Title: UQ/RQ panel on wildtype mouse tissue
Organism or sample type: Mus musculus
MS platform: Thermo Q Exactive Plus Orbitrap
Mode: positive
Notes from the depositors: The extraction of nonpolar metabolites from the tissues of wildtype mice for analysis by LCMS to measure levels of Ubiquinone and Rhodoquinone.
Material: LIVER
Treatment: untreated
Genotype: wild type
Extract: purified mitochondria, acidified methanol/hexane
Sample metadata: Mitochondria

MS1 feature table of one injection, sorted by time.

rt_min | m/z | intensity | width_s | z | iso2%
6.42 | 669.423 | 2.1e4 | 11 | - | -
6.42 | 796.526 | 2.1e4 | 9 | - | -
6.42 | 822.752 | 2.1e4 | 9 | - | -
6.42 | 788.612 | 1.9e4 | 44 | - | -
6.42 | 817.469 | 1.9e4 | 41 | - | -
6.42 | 880.627 | 1.8e4 | 2 | - | -
6.44 | 901.818 | 4.6e4 | 9 | - | -
6.44 | 655.610 | 2.2e4 | 28 | - | -
6.45 | 886.700 | 1.7e4 | 6 | - | -
6.46 | 732.557 | 2.3e4 | 106 | - | -
6.46 | 773.444 | 2.1e4 | 5 | 1 | -
6.46 | 727.460 | 2.0e4 | 27 | - | -
6.46 | 866.678 | 1.8e4 | 8 | - | -
6.46 | 706.512 | 1.5e4 | 22 | - | -
6.47 | 897.737 | 5.5e4 | 12 | - | -
6.47 | 892.678 | 3.1e4 | 8 | - | -
6.47 | 915.683 | 3.0e4 | 38 | - | -
6.47 | 796.545 | 1.8e4 | 10 | - | -
6.47 | 815.662 | 1.6e4 | 3 | 1 | -
6.47 | 889.667 | 1.5e4 | 14 | - | -
6.48 | 910.688 | 3.9e4 | 41 | - | -
6.48 | 941.702 | 3.4e4 | 5 | - | -
6.48 | 730.564 | 2.8e4 | 160 | - | -
6.48 | 710.512 | 2.7e4 | 87 | - | -
6.48 | 669.436 | 2.4e4 | 6 | - | -
6.48 | 753.512 | 2.4e4 | 72 | - | -
6.48 | 748.550 | 2.3e4 | 45 | - | -
6.48 | 628.605 | 2.3e4 | 44 | - | -
6.48 | 649.443 | 2.1e4 | 16 | - | -
6.48 | 939.713 | 2.1e4 | 15 | - | -
6.48 | 620.593 | 2.0e4 | 14 | - | -
6.48 | 882.653 | 2.0e4 | 6 | - | -
6.48 | 626.602 | 1.9e4 | 20 | - | -
6.48 | 602.592 | 1.9e4 | 34 | - | -
6.48 | 811.568 | 1.9e4 | 17 | - | -
6.49 | 879.634 | 4.9e4 | 2 | - | -
6.49 | 880.621 | 4.8e4 | 2 | - | -
6.49 | 792.592 | 2.4e4 | 9 | - | -
6.49 | 653.639 | 1.9e4 | 5 | - | -
6.49 | 872.588 | 1.8e4 | 4 | - | -
